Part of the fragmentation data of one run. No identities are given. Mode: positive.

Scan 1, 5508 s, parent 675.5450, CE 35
productMz:657.4732; i:100
productMz:658.6226; i:24
productMz:559.6275; i:3
productMz:534.8254; i:2

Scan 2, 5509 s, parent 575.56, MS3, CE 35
productMz:263.2319; i:100
productMz:319.3954; i:93
productMz:501.6757; i:60
productMz:239.1582; i:59
productMz:189.0723; i:21
productMz:506.5040; i:20
productMz:162.9507; i:16
productMz:245.3328; i:13
productMz:221.1192; i:11
productMz:361.4720; i:10
productMz:389.3691; i:9
productMz:367.4741; i:9
productMz:299.2740; i:9
productMz:186.9878; i:9

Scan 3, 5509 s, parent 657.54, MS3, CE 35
productMz:598.5220; i:100
productMz:278.1703; i:81
productMz:474.4800; i:64
productMz:392.2831; i:32
productMz:410.2287; i:6

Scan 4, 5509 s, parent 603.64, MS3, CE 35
productMz:529.5080; i:100
productMz:265.1717; i:89
productMz:320.3581; i:73
productMz:266.3039; i:70
productMz:267.3448; i:38
productMz:264.4849; i:31
productMz:430.3282; i:25
productMz:339.2672; i:24
productMz:212.9305; i:21
productMz:263.2823; i:19
productMz:547.5285; i:17
productMz:249.2917; i:17
productMz:322.0557; i:16
productMz:306.1870; i:15

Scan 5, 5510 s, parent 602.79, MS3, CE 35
productMz:263.3598; i:100
productMz:266.3591; i:92
productMz:265.2746; i:85
productMz:400.4656; i:52
productMz:319.2217; i:48
productMz:528.4724; i:45
productMz:264.1691; i:44
productMz:510.6349; i:32
productMz:529.7200; i:29
productMz:527.8358; i:21
productMz:306.3980; i:18
productMz:267.6376; i:18
productMz:284.3042; i:18
productMz:443.4141; i:18

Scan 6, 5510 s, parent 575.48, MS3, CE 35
productMz:263.3057; i:100
productMz:319.3746; i:75
productMz:239.2241; i:52
productMz:501.5187; i:29
productMz:245.3929; i:23
productMz:221.2506; i:16
productMz:483.5543; i:11
productMz:335.3809; i:10
productMz:203.2684; i:8
productMz:185.2253; i:7
productMz:519.5853; i:7
productMz:199.1661; i:7
productMz:249.4202; i:6
productMz:275.4351; i:6

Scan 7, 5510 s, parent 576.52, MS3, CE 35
productMz:263.2136; i:100
productMz:319.2867; i:65
productMz:501.5705; i:41
productMz:239.0524; i:40
productMz:245.3453; i:19
productMz:519.6126; i:15
productMz:203.2461; i:14
productMz:301.3950; i:10
productMz:265.1887; i:9
productMz:221.1418; i:9
productMz:173.2052; i:8
productMz:177.0661; i:8
productMz:249.0139; i:8
productMz:235.3073; i:8

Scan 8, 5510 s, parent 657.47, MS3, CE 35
productMz:598.2025; i:100
productMz:474.6553; i:36
productMz:598.8622; i:33
productMz:293.4849; i:16
productMz:250.3263; i:13

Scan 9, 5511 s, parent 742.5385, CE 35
productMz:601.5324; i:100

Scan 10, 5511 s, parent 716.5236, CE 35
productMz:575.5015; i:100

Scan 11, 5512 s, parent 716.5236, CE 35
productMz:575.5012; i:100
productMz:576.4852; i:11

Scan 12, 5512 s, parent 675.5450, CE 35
productMz:657.6756; i:100
productMz:658.4530; i:70
productMz:656.9274; i:15
productMz:587.1886; i:3
productMz:447.4930; i:2
productMz:659.6096; i:2

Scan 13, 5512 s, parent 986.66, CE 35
productMz:969.4645; i:100
productMz:291.1817; i:9
productMz:968.6982; i:8
productMz:661.1276; i:5
productMz:353.1104; i:5
productMz:573.4004; i:5
productMz:335.3308; i:5
productMz:925.5431; i:5
productMz:441.1681; i:4
productMz:881.4471; i:4
productMz:749.1967; i:4
productMz:951.3865; i:3
productMz:485.2930; i:3
productMz:469.3851; i:3

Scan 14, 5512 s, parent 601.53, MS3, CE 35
productMz:265.3551; i:100
productMz:319.3651; i:49
productMz:263.3096; i:47
productMz:527.5737; i:36
productMz:247.2990; i:31
productMz:245.2798; i:30
productMz:339.3685; i:20
productMz:545.7352; i:15
productMz:509.7365; i:15
productMz:255.0114; i:10
productMz:249.2067; i:6
productMz:177.1227; i:6
productMz:175.1625; i:6
productMz:227.4028; i:6

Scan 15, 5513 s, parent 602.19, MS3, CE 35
productMz:263.2739; i:100
productMz:265.3164; i:98
productMz:319.3311; i:62
productMz:527.5899; i:51
productMz:321.3705; i:36
productMz:247.3232; i:32
productMz:245.1810; i:24
productMz:214.9809; i:12
productMz:249.4456; i:10
productMz:509.4836; i:9
productMz:335.2906; i:9
productMz:189.2076; i:9
productMz:545.4893; i:9
productMz:175.0672; i:8

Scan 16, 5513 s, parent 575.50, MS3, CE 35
productMz:319.4238; i:100
productMz:239.1225; i:99
productMz:263.3044; i:77
productMz:245.2308; i:73
productMz:501.6225; i:40
productMz:483.7538; i:14
productMz:177.2096; i:13
productMz:519.6561; i:12
productMz:313.4016; i:12
productMz:465.6883; i:12
productMz:317.5367; i:12
productMz:301.4233; i:11
productMz:221.0110; i:9
productMz:273.2622; i:8

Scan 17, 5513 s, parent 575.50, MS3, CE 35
productMz:319.3934; i:100
productMz:263.2427; i:91
productMz:501.4907; i:58
productMz:239.2233; i:33
productMz:245.2001; i:32
productMz:175.1480; i:24
productMz:171.2279; i:19
productMz:265.2625; i:16
productMz:357.6574; i:14
productMz:257.2766; i:13
productMz:385.6384; i:13
productMz:313.1847; i:12
productMz:189.1527; i:10
productMz:219.2079; i:10

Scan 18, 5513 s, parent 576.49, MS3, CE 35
productMz:263.3142; i:100
productMz:319.3107; i:83
productMz:501.5502; i:55
productMz:239.1921; i:48
productMz:245.3176; i:28
productMz:519.3842; i:19
productMz:189.1302; i:16
productMz:361.3464; i:10
productMz:238.5413; i:9
productMz:235.2318; i:9
productMz:264.3691; i:9
productMz:163.0890; i:9
productMz:301.3027; i:8
productMz:221.3750; i:7

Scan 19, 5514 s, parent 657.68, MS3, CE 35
productMz:598.3329; i:100
productMz:474.3421; i:56
productMz:598.9617; i:13
productMz:184.0260; i:11
productMz:528.4374; i:6

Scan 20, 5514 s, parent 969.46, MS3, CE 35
productMz:529.1963; i:100
productMz:864.2033; i:51
productMz:302.6362; i:36
productMz:469.1127; i:21

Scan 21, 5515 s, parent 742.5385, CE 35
productMz:601.5216; i:100

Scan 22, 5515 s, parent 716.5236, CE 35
productMz:575.5443; i:100

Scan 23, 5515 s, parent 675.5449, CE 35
productMz:657.5220; i:100
productMz:658.4681; i:32
productMz:598.4017; i:7
productMz:599.2741; i:5
productMz:659.4715; i:2
productMz:641.4265; i:2

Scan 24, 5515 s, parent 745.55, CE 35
productMz:604.5679; i:100
productMz:603.6971; i:27
productMz:602.5196; i:26

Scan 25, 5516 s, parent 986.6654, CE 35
productMz:969.4321; i:100
productMz:687.1973; i:10
productMz:968.7491; i:8
productMz:425.0835; i:8
productMz:661.2411; i:7
productMz:485.2334; i:6
productMz:299.3140; i:5
productMz:397.3945; i:5
productMz:950.5034; i:4
productMz:283.3033; i:4
productMz:601.2454; i:4
productMz:492.9811; i:2
productMz:304.9201; i:2
productMz:335.0949; i:2

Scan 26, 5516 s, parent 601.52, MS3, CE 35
productMz:265.3329; i:100
productMz:263.2878; i:89
productMz:319.2189; i:87
productMz:527.5891; i:43
productMz:545.4698; i:22
productMz:247.3145; i:22
productMz:301.4502; i:19
productMz:245.1518; i:17
productMz:321.1631; i:17
productMz:175.2258; i:11
productMz:337.3250; i:11
productMz:339.4023; i:10
productMz:279.3250; i:10
productMz:203.1878; i:8

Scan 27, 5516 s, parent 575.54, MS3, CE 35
productMz:263.3211; i:100
productMz:319.3582; i:86
productMz:239.1855; i:70
productMz:245.1136; i:38
productMz:501.3600; i:28
productMz:189.0312; i:24
productMz:175.0770; i:15
productMz:203.0721; i:14
productMz:165.0727; i:11
productMz:301.3430; i:10
productMz:213.1992; i:9
productMz:297.5355; i:8
productMz:519.6210; i:8
productMz:502.0316; i:8

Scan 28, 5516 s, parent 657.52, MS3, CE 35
productMz:598.5923; i:100
productMz:474.5299; i:60
productMz:184.2695; i:14
productMz:623.9595; i:11
productMz:236.4493; i:10
productMz:488.3180; i:6
productMz:180.3811; i:4

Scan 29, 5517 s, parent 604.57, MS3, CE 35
productMz:264.3098; i:100
productMz:249.9189; i:91
productMz:265.2405; i:73
productMz:512.7852; i:68
productMz:228.7188; i:65
productMz:530.5657; i:39
productMz:529.3704; i:37
productMz:175.0267; i:29
productMz:321.2885; i:28
productMz:424.6668; i:27
productMz:303.4627; i:24
productMz:263.4161; i:24
productMz:302.3474; i:21
productMz:266.2530; i:21

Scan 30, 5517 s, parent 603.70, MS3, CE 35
productMz:266.3501; i:100
productMz:263.2415; i:86
productMz:267.2709; i:82
productMz:265.2844; i:72
productMz:248.4473; i:69
productMz:321.2159; i:64
productMz:529.8550; i:64
productMz:339.4422; i:53
productMz:246.1345; i:36

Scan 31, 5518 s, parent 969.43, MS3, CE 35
productMz:395.9991; i:100

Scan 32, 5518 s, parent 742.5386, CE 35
productMz:601.5377; i:100

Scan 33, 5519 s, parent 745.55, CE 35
productMz:604.5579; i:100
productMz:603.6080; i:22
productMz:602.6441; i:13

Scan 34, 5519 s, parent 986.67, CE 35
productMz:969.4084; i:100
productMz:968.7720; i:10
productMz:291.3649; i:8
productMz:334.9352; i:7
productMz:513.3969; i:5
productMz:441.0679; i:5
productMz:483.5724; i:5
productMz:837.3184; i:5
productMz:379.2274; i:4
productMz:925.2245; i:4
productMz:573.3337; i:3
productMz:950.9041; i:3
productMz:749.8090; i:3
productMz:299.0878; i:3

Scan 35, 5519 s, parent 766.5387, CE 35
productMz:625.5492; i:100
productMz:749.0789; i:19
productMz:723.3995; i:9
productMz:341.3434; i:7
productMz:749.6851; i:6
productMz:722.5992; i:5
productMz:296.7703; i:4
productMz:429.2603; i:2

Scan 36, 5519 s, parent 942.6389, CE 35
productMz:925.3766; i:100
productMz:387.2709; i:7
productMz:291.0556; i:6
productMz:881.5897; i:5
productMz:907.2500; i:4
productMz:459.7595; i:4
productMz:601.5915; i:4
productMz:397.1736; i:4
productMz:535.4218; i:4
productMz:607.6739; i:3
productMz:441.4498; i:3
productMz:513.5256; i:3
productMz:353.0159; i:3
productMz:799.4930; i:3

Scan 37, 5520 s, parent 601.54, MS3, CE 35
productMz:265.3082; i:100
productMz:319.2935; i:86
productMz:263.2128; i:58
productMz:527.5816; i:46
productMz:247.3314; i:38
productMz:339.3865; i:22
productMz:245.3589; i:20
productMz:191.0009; i:16
productMz:545.6357; i:15
productMz:203.0827; i:13
productMz:509.6857; i:10
productMz:321.3397; i:10
productMz:323.3639; i:9
productMz:189.0912; i:8

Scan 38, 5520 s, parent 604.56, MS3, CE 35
productMz:247.3351; i:100
productMz:266.3878; i:64
productMz:246.3653; i:59
productMz:547.6099; i:53
productMz:322.2087; i:50
productMz:265.2810; i:45
productMz:248.3483; i:33
productMz:263.2629; i:33
productMz:530.2097; i:27
productMz:267.4193; i:25
productMz:264.3145; i:23
productMz:176.2711; i:22
productMz:586.7627; i:22
productMz:193.3087; i:19

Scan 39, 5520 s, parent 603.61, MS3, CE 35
productMz:265.0965; i:100
productMz:416.8085; i:51
productMz:266.4358; i:22
productMz:511.6942; i:21
productMz:319.1687; i:19
productMz:248.4942; i:14
productMz:274.3029; i:13
productMz:546.5330; i:10
productMz:228.3819; i:7

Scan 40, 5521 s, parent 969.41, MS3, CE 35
productMz:762.7606; i:100
productMz:338.3310; i:89

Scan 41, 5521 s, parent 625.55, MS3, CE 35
productMz:341.4094; i:100
productMz:339.2570; i:6
productMz:323.3870; i:5
productMz:433.6335; i:4
productMz:220.8729; i:2

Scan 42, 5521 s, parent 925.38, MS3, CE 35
productMz:441.2562; i:100
productMz:338.7016; i:74
productMz:758.4138; i:60

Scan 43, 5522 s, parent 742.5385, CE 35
productMz:601.5602; i:100
productMz:602.6476; i:23

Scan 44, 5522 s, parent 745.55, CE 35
productMz:604.5670; i:100
productMz:603.7580; i:24
productMz:602.5195; i:15
productMz:601.6987; i:2

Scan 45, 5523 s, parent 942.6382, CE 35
productMz:925.4578; i:100
productMz:379.0320; i:8
productMz:308.9626; i:7
productMz:291.0818; i:7
productMz:749.4302; i:5
productMz:441.4219; i:5
productMz:880.9912; i:4
productMz:573.6202; i:4
productMz:513.1878; i:4
productMz:799.3140; i:3
productMz:616.4373; i:3
productMz:425.3804; i:3
productMz:599.1862; i:3
productMz:468.8400; i:3

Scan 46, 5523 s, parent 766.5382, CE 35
productMz:625.7216; i:100
productMz:749.3890; i:100
productMz:723.6227; i:59
productMz:722.4485; i:58
productMz:624.9988; i:30
productMz:642.5857; i:9
productMz:641.7471; i:7
productMz:291.3043; i:6
productMz:475.7662; i:6
productMz:378.9708; i:5
productMz:748.1507; i:4
productMz:463.3476; i:4
productMz:482.2658; i:3
productMz:349.0382; i:3

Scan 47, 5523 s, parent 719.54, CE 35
productMz:577.5657; i:100
productMz:578.6389; i:81
productMz:576.6611; i:16
productMz:575.6819; i:7
productMz:701.3708; i:3

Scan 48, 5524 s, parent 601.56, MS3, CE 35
productMz:265.2280; i:100
productMz:319.2992; i:72
productMz:263.2664; i:44
productMz:527.7188; i:40
productMz:247.3502; i:18
productMz:301.4689; i:14
productMz:193.1517; i:11
productMz:201.4764; i:10
productMz:237.2556; i:9
productMz:191.0581; i:8
productMz:509.5402; i:8
productMz:199.3588; i:6
productMz:317.1345; i:6
productMz:339.4469; i:6

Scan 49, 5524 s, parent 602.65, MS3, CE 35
productMz:266.1787; i:100
productMz:265.3607; i:77
productMz:263.2896; i:62
productMz:319.2708; i:41
productMz:248.3294; i:41
productMz:528.6093; i:37
productMz:264.2151; i:28
productMz:546.6241; i:22
productMz:322.4504; i:22
productMz:339.3218; i:19
productMz:397.6191; i:18
productMz:360.6577; i:17
productMz:247.4506; i:15
productMz:527.8862; i:15

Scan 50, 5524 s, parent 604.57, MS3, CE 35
productMz:530.1332; i:100
productMz:265.5129; i:79
productMz:371.6725; i:51
productMz:264.7736; i:28
productMz:267.3306; i:26
productMz:322.5242; i:16
productMz:527.4086; i:15

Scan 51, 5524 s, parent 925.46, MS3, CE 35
productMz:345.4246; i:100
productMz:687.4140; i:64
productMz:291.1423; i:49
productMz:571.8088; i:38

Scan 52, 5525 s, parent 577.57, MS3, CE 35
productMz:321.1365; i:100
productMz:237.4150; i:68
productMz:503.2037; i:52
productMz:265.3307; i:48
productMz:274.2224; i:46
productMz:267.1685; i:42
productMz:503.8997; i:31
productMz:319.5247; i:29
productMz:186.8547; i:28
productMz:302.2629; i:27
productMz:311.5508; i:23
productMz:239.3218; i:18
productMz:171.9737; i:18
productMz:283.4117; i:17

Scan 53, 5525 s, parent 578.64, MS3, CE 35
productMz:265.7802; i:100
productMz:503.8954; i:64
productMz:281.4677; i:40
productMz:266.5264; i:37
productMz:239.9759; i:33
productMz:242.7940; i:29
productMz:238.0993; i:27
productMz:249.0027; i:26
productMz:264.1578; i:20
productMz:316.2912; i:20
productMz:313.9106; i:20
productMz:184.0410; i:14
productMz:303.3475; i:14
productMz:219.4114; i:9

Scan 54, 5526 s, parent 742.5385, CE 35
productMz:602.6338; i:100
productMz:601.5697; i:72

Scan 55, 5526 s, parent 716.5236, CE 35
productMz:576.5567; i:100
productMz:577.5429; i:32
productMz:575.8031; i:17

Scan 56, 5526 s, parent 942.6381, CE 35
productMz:925.4166; i:100
productMz:291.2768; i:6
productMz:749.2037; i:4
productMz:837.3110; i:4
productMz:441.0250; i:3
productMz:279.2128; i:3
productMz:881.4190; i:3
productMz:705.3688; i:3
productMz:798.9323; i:2
productMz:557.4562; i:2
productMz:351.2688; i:2
productMz:352.9498; i:2

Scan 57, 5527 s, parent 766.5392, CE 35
productMz:625.4888; i:100
productMz:749.2808; i:12
productMz:341.3202; i:6
productMz:722.6412; i:4
productMz:723.6072; i:2
productMz:291.1818; i:2

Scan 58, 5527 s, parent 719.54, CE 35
productMz:577.5828; i:100
productMz:576.5963; i:11
productMz:578.6340; i:6
productMz:575.5907; i:6

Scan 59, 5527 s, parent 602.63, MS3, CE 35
productMz:265.2267; i:100
productMz:263.2479; i:83
productMz:319.2836; i:66
productMz:528.4486; i:22
productMz:266.2732; i:20
productMz:545.3853; i:19
productMz:189.5635; i:19
productMz:584.6464; i:14
productMz:286.5673; i:13
productMz:245.1976; i:13
productMz:247.4109; i:12
productMz:414.7026; i:11
productMz:249.4777; i:10
productMz:203.0749; i:10

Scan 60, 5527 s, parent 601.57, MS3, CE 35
productMz:265.4028; i:100
productMz:319.2826; i:66
productMz:247.3352; i:65
productMz:545.4177; i:54
productMz:527.5841; i:41
productMz:491.5865; i:29
productMz:263.4186; i:23
productMz:285.3253; i:19
productMz:301.5319; i:16
productMz:185.1472; i:15
productMz:443.3960; i:13
productMz:323.5313; i:12
productMz:387.4737; i:10
productMz:220.9517; i:9

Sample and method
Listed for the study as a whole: food metagenome, blank sample
Mass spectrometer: LTQ-FT (Thermo Fisher Scientific)
This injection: organism: food metagenome; food: Cheeses (processed)
Dataset: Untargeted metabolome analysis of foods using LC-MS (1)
